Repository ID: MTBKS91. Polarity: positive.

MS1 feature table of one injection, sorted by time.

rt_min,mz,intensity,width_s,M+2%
0.89,297.092,7.8e4,5,-
0.89,252.108,7.7e4,9,-
0.89,429.101,7.5e4,5,-
0.89,383.116,6.5e4,6,-
0.89,579.154,6.3e4,15,-
0.89,579.441,6.0e4,8,-
0.92,118.086,3.9e5,8,-
0.92,517.012,3.3e5,5,-
0.92,203.150,2.5e5,5,-
0.92,309.129,1.2e5,11,-
0.92,300.129,1.2e5,8,-
0.92,185.128,1.2e5,5,-
0.92,283.086,1.1e5,8,-
0.92,353.084,8.5e4,8,-
0.92,579.399,6.7e4,9,-
0.92,148.270,5.7e4,14,-
0.92,146.869,4.0e4,5,-
0.94,148.055,4.7e5,5,-
0.94,161.092,3.6e5,5,-
0.94,489.193,3.4e5,6,-
0.94,205.118,3.4e5,5,-
0.94,307.043,2.9e5,6,-
0.94,475.177,2.7e5,8,-
0.94,260.053,2.4e5,6,-
0.94,219.016,2.1e5,6,-
0.94,147.068,2.1e5,13,-
0.94,219.035,2.1e5,8,-
0.94,276.119,2.0e5,6,-
0.94,204.087,1.9e5,10,-
0.94,180.032,1.8e5,5,-
0.94,160.097,1.8e5,8,-
0.94,448.166,1.6e5,8,-
0.94,358.134,1.5e5,14,-
0.94,365.105,1.5e5,5,-
0.94,144.066,1.4e5,8,-
0.94,148.096,1.4e5,5,-
0.94,284.080,1.3e5,16,-
0.94,432.171,1.3e5,6,-
0.94,369.150,1.1e5,5,-
0.94,293.063,1.1e5,6,-
